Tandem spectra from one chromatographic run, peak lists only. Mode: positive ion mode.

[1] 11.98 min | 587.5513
> 303.339;4
> 233.190;100
> 217.008;14
> 216.982;6
> 129.988;3
> 74.097;36
> 57.070;4

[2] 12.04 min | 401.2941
> 401.290;3
> 312.295;2
> 183.162;12
> 147.185;4
> 129.988;11
> 90.977;5
> 80.948;6
> 75.945;2
> 74.097;100
> 62.982;2
> 57.071;2

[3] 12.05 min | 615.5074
> 615.499;100
> 416.314;15
> 334.235;15
> 303.318;9
> 281.711;5
> 221.169;4
> 74.097;15
> 57.071;4

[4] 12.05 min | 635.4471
> 635.443;14
> 511.355;5
> 226.952;6
> 225.027;5
> 224.268;6
> 211.189;10
> 210.185;13
> 74.097;100

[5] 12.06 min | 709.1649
> 709.166;100
> 622.636;6
> 303.334;7
> 293.120;7
> 281.274;7
> 259.184;6
> 228.800;6
> 228.203;6
> 227.199;21
> 217.877;14
> 217.852;11
> 210.185;9
> 93.860;6
> 74.097;41

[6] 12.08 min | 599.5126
> 599.513;100
> 564.565;1
> 458.914;1
> 415.768;1
> 318.240;16
> 312.251;1
> 244.059;1
> 227.738;1
> 224.272;1
> 222.168;1
> 194.115;10
> 149.873;1
> 74.097;3

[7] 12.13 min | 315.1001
> 315.100;100
> 218.188;10
> 218.164;11
> 175.135;10
> 174.131;12
> 93.020;5
> 67.937;5

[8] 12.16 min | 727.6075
> 727.607;100
> 528.507;2
> 528.414;62
> 446.335;70
> 446.276;1
> 375.187;1
> 303.341;2
> 303.308;1
> 224.132;1
> 198.149;2
> 181.895;1
> 132.098;1
> 74.097;2
> 54.064;1

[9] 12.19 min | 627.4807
> 627.480;100
> 569.384;42
> 303.350;4
> 303.315;6
> 284.266;6
> 283.264;9
> 270.251;5
> 269.249;8
> 217.001;15
> 188.908;3
> 142.159;10
> 80.948;36
> 74.097;12
> 58.066;5

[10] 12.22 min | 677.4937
> 303.320;7
> 217.807;20
> 74.097;100
> 57.071;6

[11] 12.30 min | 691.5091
> 691.510;12
> 641.377;3
> 620.870;3
> 571.421;6
> 412.998;3
> 409.310;3
> 378.291;3
> 269.151;3
> 176.119;4
> 138.843;3
> 100.018;3
> 74.097;100
> 57.070;4

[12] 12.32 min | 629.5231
> 629.524;100
> 514.586;2
> 441.143;2
> 357.148;3
> 348.251;19
> 224.126;13
> 174.140;2
> 112.978;2
> 74.097;4
> 74.007;3
> 69.946;4
> 56.041;2

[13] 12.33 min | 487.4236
> 487.424;100
> 371.162;3
> 323.194;1
> 303.328;4
> 194.150;1
> 89.044;1
> 74.097;13
> 58.893;1

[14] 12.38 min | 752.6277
> 752.628;100
> 643.727;3
> 591.945;2
> 471.355;53
> 457.377;25
> 318.242;6
> 240.300;3
> 224.265;3
> 216.923;4
> 152.810;3
> 90.977;4
> 79.087;3
> 74.097;11
> 57.070;3

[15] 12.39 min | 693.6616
> 339.301;4
> 252.195;1
> 215.175;14
> 198.149;100
> 170.154;28
> 142.159;3
> 128.071;2
> 88.113;3
> 85.065;2
> 74.097;5
> 71.086;1

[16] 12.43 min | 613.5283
> 613.530;100
> 510.244;6
> 395.284;7
> 371.164;19
> 332.257;18
> 303.335;10
> 284.267;9
> 256.235;7
> 255.232;12
> 218.209;28
> 194.115;10
> 104.003;6
> 74.097;22
> 57.071;6

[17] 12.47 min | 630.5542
> 630.554;100
> 431.360;36
> 431.309;1
> 375.298;40
> 142.159;1
> 89.993;1
> 74.097;1
> 70.064;1
> 70.060;4

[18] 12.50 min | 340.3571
> 340.356;100
> 116.107;3
> 102.092;9
> 100.076;1
> 97.102;1
> 88.076;16
> 85.101;2
> 83.086;2
> 74.061;4
> 71.086;5
> 69.070;2
> 60.081;2
> 57.071;10
> 55.055;1

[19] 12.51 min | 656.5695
> 656.569;100
> 457.376;33
> 375.298;40
> 164.151;1
> 164.134;1
> 72.955;1
> 72.950;3

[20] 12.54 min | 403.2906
> 303.340;8
> 254.896;6
> 129.987;7
> 84.943;5
> 80.948;12
> 74.097;100

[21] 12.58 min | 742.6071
> 742.609;100
> 588.067;4
> 554.136;4
> 543.412;53
> 461.334;56
> 421.199;4
> 224.265;6
> 216.924;4
> 192.798;4
> 153.827;4
> 129.988;6
> 82.976;4
> 78.027;4
> 74.097;13

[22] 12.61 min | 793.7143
> 755.643;17
> 411.003;7
> 309.669;6
> 303.338;10
> 294.697;6
> 240.159;21
> 207.873;5
> 204.013;5
> 198.975;17
> 98.097;100
> 74.097;14
> 66.026;5
> 59.050;9

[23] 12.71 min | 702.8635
> 371.161;9
> 303.339;7
> 226.951;100
> 158.964;46
> 129.987;19
> 90.977;52
> 79.004;5
> 74.097;17
> 52.984;4

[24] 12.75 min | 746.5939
> 746.595;100
> 710.620;5
> 513.440;27
> 478.908;3
> 465.320;25
> 429.351;6
> 303.321;8
> 123.150;3
> 106.028;3
> 82.953;3
> 74.097;10

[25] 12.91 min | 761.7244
> 550.386;3
> 501.327;3
> 416.287;3
> 409.378;4
> 355.969;3
> 303.339;9
> 303.305;4
> 227.211;24
> 210.185;100
> 200.222;3
> 144.143;4
> 119.057;4
> 81.008;4
> 74.097;11

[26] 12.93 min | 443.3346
> 443.336;100
> 335.148;4
> 322.780;3
> 117.058;3
> 74.097;11

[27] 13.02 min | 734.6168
> 734.619;100
> 457.376;13
> 455.360;48
> 453.341;11
> 226.952;11
> 224.270;5
> 200.164;9
> 165.854;4
> 158.964;6
> 129.988;5
> 129.097;4
> 90.977;12
> 74.097;13

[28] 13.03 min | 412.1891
> 371.163;100
> 330.187;5
> 303.344;8
> 303.308;6
> 217.805;23
> 202.918;5
> 170.074;5
> 134.852;5
> 129.987;11
> 90.977;12
> 82.946;7
> 80.948;10
> 74.097;9
> 54.898;5

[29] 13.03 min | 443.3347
> 443.336;100
> 303.338;5
> 217.067;6
> 217.041;17
> 149.991;3
> 74.097;16

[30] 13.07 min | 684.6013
> 684.602;100
> 485.408;26
> 403.330;33
> 303.317;3
> 226.952;2
> 218.919;2
> 216.923;2
> 171.144;2
> 129.988;2
> 90.977;2
> 82.945;2
> 80.949;2
> 76.065;4
> 74.097;5

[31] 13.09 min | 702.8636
> 371.160;7
> 265.964;4
> 226.952;100
> 211.083;4
> 158.964;64
> 152.923;4
> 129.988;15
> 97.939;4
> 90.977;79
> 80.948;4
> 74.097;11

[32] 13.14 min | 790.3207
> 717.237;24
> 661.169;48
> 605.108;43
> 549.042;20
> 431.097;7
> 375.036;53
> 318.973;13
> 242.942;22
> 239.048;10
> 223.094;10
> 147.117;5
> 90.977;6
> 74.097;100
> 57.071;17

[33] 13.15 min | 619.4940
> 619.490;100
> 583.517;27
> 370.450;5
> 285.293;5
> 263.768;5
> 224.269;8
> 120.043;4
> 104.061;5
> 86.032;4
> 85.047;5
> 74.097;10

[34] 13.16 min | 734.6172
> 734.619;100
> 561.017;6
> 457.374;26
> 455.359;18
> 453.348;25
> 403.166;6
> 324.133;6
> 303.321;12
> 226.951;12
> 216.934;32
> 158.963;11
> 90.977;14
> 74.097;7

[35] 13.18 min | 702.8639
> 490.729;4
> 371.163;4
> 294.940;4
> 226.952;100
> 158.964;58
> 129.988;13
> 90.977;70
> 82.096;3
> 80.948;3
> 74.097;6
> 58.966;3

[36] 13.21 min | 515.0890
> 379.113;10
> 354.784;3
> 352.153;5
> 311.126;100
> 272.835;3
> 162.893;3
> 142.939;21
> 106.951;3
> 90.977;11

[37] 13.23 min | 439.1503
> 371.215;6
> 371.163;100
> 352.151;4
> 313.123;4
> 311.126;23
> 303.341;7
> 303.308;6
> 274.015;3
> 142.939;9
> 115.100;3
> 82.945;15

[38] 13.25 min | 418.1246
> 406.031;3
> 386.919;3
> 352.154;5
> 311.126;100
> 303.336;6
> 179.206;4
> 142.939;58
> 129.988;18
> 85.118;4
> 62.982;20

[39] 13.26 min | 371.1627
> 371.162;100
> 332.174;2
> 313.127;4
> 311.126;23
> 303.341;4
> 252.207;2
> 142.939;11
> 82.945;24
> 80.948;6
> 74.097;2

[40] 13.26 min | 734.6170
> 734.620;100
> 639.930;4
> 478.317;5
> 469.432;4
> 457.375;32
> 453.343;27
> 364.779;4
> 321.152;4
> 311.126;17
> 226.951;6
> 226.830;4
> 224.262;6
> 142.939;7
> 74.097;26

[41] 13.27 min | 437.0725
> 352.153;5
> 318.384;3
> 311.126;100
> 303.340;5
> 303.307;3
> 216.862;16
> 144.166;3
> 142.939;48
> 96.921;3
> 90.977;5
> 80.948;45
> 74.097;6
> 59.900;3

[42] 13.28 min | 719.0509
> 447.101;11
> 379.114;22
> 371.160;6
> 364.289;3
> 352.152;6
> 311.126;100
> 311.085;5
> 226.952;7
> 224.263;5
> 158.964;11
> 142.939;14
> 129.988;4
> 90.977;22
> 74.097;7

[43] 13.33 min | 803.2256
> 748.580;3
> 599.262;23
> 379.112;7
> 352.152;4
> 311.126;100
> 303.340;5
> 172.150;3
> 142.939;32
> 90.977;4
> 74.097;3

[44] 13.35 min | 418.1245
> 352.152;7
> 315.389;4
> 311.126;100
> 274.768;3
> 218.950;10
> 214.822;4
> 184.978;4
> 142.939;53
> 129.988;17
> 62.983;19

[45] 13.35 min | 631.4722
> 409.284;3
> 343.131;34
> 311.126;17
> 303.331;6
> 255.108;3
> 241.165;3
> 142.939;7
> 80.948;6
> 74.097;100
> 57.071;4

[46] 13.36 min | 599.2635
> 352.153;6
> 311.126;100
> 303.321;7
> 277.232;3
> 229.817;4
> 142.939;43
> 74.097;11
> 55.955;3

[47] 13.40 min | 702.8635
> 371.162;8
> 362.924;7
> 303.329;9
> 294.936;4
> 226.952;100
> 216.919;25
> 158.964;60
> 129.988;11
> 102.995;3
> 90.977;70
> 89.060;4
> 80.948;5
> 74.097;20
> 56.946;4

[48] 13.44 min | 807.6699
> 807.670;100
> 542.396;1
> 528.414;68
> 528.346;1
> 526.490;2
> 526.398;69
> 371.163;1
> 303.323;3
> 260.249;1
> 202.811;1
> 74.097;2

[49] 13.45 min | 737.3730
> 737.373;100
> 617.424;26
> 476.801;2
> 246.182;2
> 241.046;2
> 224.276;3
> 213.916;2
> 81.928;5
> 74.097;10
> 57.071;2

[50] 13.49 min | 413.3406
> 408.871;3
> 372.164;8
> 345.129;9
> 303.326;3
> 227.920;2
> 224.924;3
> 192.151;3
> 154.063;3
> 90.977;6
> 82.945;5
> 80.948;4
> 74.097;100
> 57.071;7
> 52.986;3

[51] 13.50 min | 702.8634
> 657.290;4
> 411.231;4
> 371.164;7
> 362.923;6
> 303.331;11
> 226.952;100
> 158.964;72
> 129.987;11
> 90.977;77
> 74.097;17
> 74.024;3
> 72.894;3
> 62.982;3

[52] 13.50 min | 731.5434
> 731.546;100
> 303.312;3
> 265.964;8
> 255.935;3
> 226.952;4
> 216.924;4
> 182.880;2
> 158.964;4
> 129.988;14
> 90.978;7
> 80.949;5
> 77.111;2
> 74.097;3
> 51.080;2

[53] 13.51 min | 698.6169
> 698.615;100
> 499.422;24
> 434.652;3
> 417.345;27
> 391.108;3
> 224.272;4
> 74.097;6

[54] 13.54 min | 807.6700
> 807.669;100
> 538.238;2
> 528.413;69
> 526.956;2
> 526.398;68
> 526.327;1
> 526.304;2
> 259.745;1
> 74.097;3

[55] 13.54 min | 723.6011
> 723.607;100
> 669.698;3
> 444.352;13
> 443.361;5
> 442.336;14
> 441.346;7
> 265.963;3
> 132.829;2
> 129.988;5
> 74.097;6
> 51.011;3

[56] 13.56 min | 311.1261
> 311.126;44
> 235.235;5
> 234.956;5
> 142.939;100

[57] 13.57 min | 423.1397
> 396.177;3
> 355.152;100
> 303.335;3
> 226.951;3
> 218.920;4
> 216.752;13
> 158.964;6
> 142.938;28
> 90.977;19
> 87.074;2
> 82.945;13
> 74.097;2

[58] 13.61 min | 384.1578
> 365.026;4
> 343.131;100
> 303.328;8
> 264.044;4
> 217.071;26
> 161.987;4
> 129.988;6
> 96.037;4
> 87.032;4
> 74.097;90
> 57.071;13

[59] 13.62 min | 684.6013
> 684.601;100
> 485.407;1
> 457.376;31
> 403.329;35
> 375.298;1
> 355.154;1
> 303.322;1
> 171.160;1
> 171.142;1
> 76.070;2
> 76.064;3
> 74.096;1

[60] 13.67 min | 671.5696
> 671.570;100
> 472.377;15
> 390.346;2
> 390.297;15
> 325.315;1
> 312.299;3
> 303.337;4
> 266.194;2
> 250.099;2
> 167.887;2
> 74.097;2

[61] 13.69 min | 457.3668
> 340.685;4
> 303.341;6
> 303.309;4
> 216.775;32
> 87.083;3
> 74.097;100
> 57.071;7

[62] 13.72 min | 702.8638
> 526.583;3
> 362.927;5
> 265.967;3
> 264.897;4
> 226.952;100
> 158.964;66
> 137.041;3
> 129.988;8
> 116.915;3
> 93.070;4
> 90.977;76
> 74.097;16
> 50.025;4

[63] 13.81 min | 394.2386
> 326.145;6
> 321.151;26
> 319.167;5
> 210.764;5
> 171.065;5
> 147.969;5
> 129.987;22
> 90.977;7
> 82.945;11
> 74.097;100
> 57.071;10
> 50.027;4

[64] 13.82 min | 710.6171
> 710.617;100
> 455.361;34
> 431.361;34
> 431.290;1
> 399.180;1
> 371.165;1
> 311.294;1
> 303.340;1
> 78.961;1
> 78.955;4

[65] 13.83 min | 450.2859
> 441.103;2
> 343.131;34
> 303.335;3
> 297.240;100
> 97.132;1
> 87.927;1
> 80.949;2
> 74.097;29
> 62.982;3
> 57.071;4

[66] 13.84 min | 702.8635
> 467.204;5
> 429.034;4
> 376.065;3
> 362.925;4
> 303.340;10
> 303.304;4
> 226.951;100
> 158.964;60
> 129.987;7
> 90.977;71
> 85.023;3
> 80.948;4
> 74.097;6
> 70.036;3

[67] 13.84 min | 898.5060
> 761.495;5
> 736.638;10
> 734.615;100
> 712.514;5
> 621.684;5
> 457.373;23
> 455.360;25
> 453.344;17
> 399.179;5
> 303.341;6
> 226.950;6
> 158.964;6
> 90.977;6
> 74.097;9

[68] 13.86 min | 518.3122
> 445.221;7
> 343.130;17
> 333.098;28
> 315.086;4
> 243.988;4
> 235.130;4
> 220.973;100
> 220.948;3
> 202.962;93
> 129.988;4
> 74.097;36
> 71.086;6
> 64.016;2
> 57.071;9

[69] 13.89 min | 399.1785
> 399.178;100
> 362.417;1
> 319.222;3
> 303.332;2
> 246.247;1
> 216.924;1
> 183.966;1
> 142.939;25
> 63.047;1

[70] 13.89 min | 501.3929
> 303.345;4
> 171.188;4
> 165.149;4
> 74.097;100
> 57.071;7

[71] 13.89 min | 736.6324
> 736.631;100
> 457.376;35
> 455.360;34
> 184.169;1
> 184.148;1

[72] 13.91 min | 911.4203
> 467.205;100
> 399.177;1
> 355.079;31
> 355.030;2
> 311.090;18
> 303.327;3
> 242.954;14
> 198.986;2
> 198.965;31

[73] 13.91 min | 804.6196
> 754.650;3
> 736.633;100
> 736.491;5
> 552.855;3
> 457.377;24
> 455.362;25
> 351.868;3
> 303.337;14
> 121.016;3

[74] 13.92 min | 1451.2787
> 737.636;100
> 736.632;98
> 467.207;2
> 458.379;11
> 457.376;29
> 456.364;12
> 455.361;29
> 184.151;1

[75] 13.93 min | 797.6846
> 797.686;100
> 737.642;3
> 598.492;78
> 516.414;84
> 516.324;3
> 468.209;3
> 467.202;14
> 355.081;4
> 303.342;3
> 242.956;2
> 217.237;3
> 217.211;8
> 195.004;2
> 74.097;3

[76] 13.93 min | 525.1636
> 467.205;100
> 436.842;5
> 399.186;5
> 384.783;5
> 358.655;4
> 355.080;41
> 311.090;29
> 242.954;22
> 224.263;6
> 198.965;49
> 147.016;4
> 74.097;8
> 62.982;13
> 51.911;7

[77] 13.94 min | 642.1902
> 467.205;100
> 355.080;25
> 311.091;23
> 303.329;17
> 284.265;8
> 283.263;9
> 242.954;14
> 198.965;31
> 74.097;11
> 62.982;8

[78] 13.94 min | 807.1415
> 738.632;3
> 587.232;2
> 467.206;100
> 453.348;2
> 355.080;21
> 311.090;14
> 303.353;3
> 303.317;5
> 242.954;12
> 226.952;2
> 198.964;19
> 90.977;9
> 80.948;4
> 62.982;3

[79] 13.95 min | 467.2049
> 467.205;100
> 399.179;2
> 355.080;75
> 311.090;46
> 272.944;5
> 242.955;36
> 224.944;2
> 216.922;3
> 204.958;7
> 198.965;90
> 90.977;45
> 80.948;47
> 62.982;29
> 51.911;3

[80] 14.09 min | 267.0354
> 267.033;16
> 265.022;17
> 252.984;21
> 247.014;11
> 235.166;10
> 229.002;30
> 227.023;12
> 224.237;21
> 164.950;9
> 91.058;88
> 74.097;9
> 73.047;100
> 63.929;9
> 51.912;9

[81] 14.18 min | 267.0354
> 267.035;22
> 265.019;22
> 252.983;27
> 251.005;6
> 248.990;5
> 247.012;6
> 229.002;34
> 227.022;10
> 225.043;8
> 211.028;6
> 114.074;6
> 91.058;92
> 73.047;100
> 61.011;2

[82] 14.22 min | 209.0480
> 209.048;44
> 125.082;100
> 111.067;35
> 91.957;11

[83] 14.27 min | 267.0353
> 267.035;22
> 265.020;21
> 252.983;26
> 251.003;8
> 250.972;5
> 248.989;4
> 247.012;6
> 229.002;37
> 227.022;12
> 225.043;5
> 211.027;6
> 114.073;5
> 91.058;99
> 73.047;100

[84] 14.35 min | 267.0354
> 267.036;23
> 265.020;19
> 252.983;26
> 251.006;6
> 247.012;7
> 229.001;36
> 227.022;11
> 225.043;5
> 220.274;5
> 211.027;7
> 114.074;5
> 91.058;90
> 73.047;100
> 61.011;4

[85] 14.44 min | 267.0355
> 267.036;20
> 265.020;23
> 252.984;24
> 251.005;8
> 248.990;5
> 247.012;6
> 229.001;36
> 227.022;9
> 225.043;6
> 220.276;6
> 211.028;6
> 91.058;95
> 75.027;3
> 73.047;100

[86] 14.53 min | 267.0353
> 267.036;21
> 265.021;23
> 252.983;25
> 251.005;8
> 248.991;5
> 247.013;3
> 229.001;36
> 227.023;13
> 225.043;6
> 220.282;7
> 211.028;4
> 114.074;4
> 91.058;93
> 73.047;100

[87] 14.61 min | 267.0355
> 267.035;18
> 265.019;26
> 252.984;31
> 229.002;29
> 227.024;10
> 225.044;7
> 220.274;14
> 114.074;7
> 91.058;89
> 79.004;5
> 73.047;100
> 67.936;10
> 57.986;5

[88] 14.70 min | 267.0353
> 267.036;19
> 265.020;23
> 252.984;24
> 251.004;5
> 250.968;3
> 248.990;5
> 247.013;4
> 229.002;38
> 227.023;10
> 225.043;5
> 211.028;5
> 114.074;4
> 91.058;95
> 73.047;100

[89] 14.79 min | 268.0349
> 268.037;24
> 266.020;35
> 253.983;30
> 252.005;7
> 230.002;33
> 229.001;11
> 228.023;12
> 92.062;8
> 92.057;14
> 91.058;93
> 74.051;16
> 74.047;23
> 73.047;100
> 71.006;10

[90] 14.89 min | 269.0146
> 267.020;20
> 254.980;21
> 253.002;12
> 231.001;37
> 228.999;7
> 224.208;11
> 93.054;24
> 91.058;79
> 75.044;24
> 73.047;100
> 65.975;7
> 62.027;7
> 55.079;6

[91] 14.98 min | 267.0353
> 267.035;22
> 265.019;21
> 252.983;29
> 251.005;10
> 248.990;4
> 247.013;7
> 229.002;37
> 227.022;11
> 225.042;6
> 211.027;6
> 114.074;4
> 91.058;96
> 75.027;3
> 73.047;100

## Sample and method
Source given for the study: environmental samples
Instrument: Q Exactive HF
Preparation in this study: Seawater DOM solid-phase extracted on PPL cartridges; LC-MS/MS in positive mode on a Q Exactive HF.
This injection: setting: incubation experiment E3; method: LC-MS/MS positive mode, Q Exactive HF; material: seawater dissolved organic matter; extract: PPL solid-phase extraction
Data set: LC-MS/MS based non-targeted metabolomics from PPL solid-phase-extracted DOM from EXPORTS
Tags: DOM, LC-MS/MS
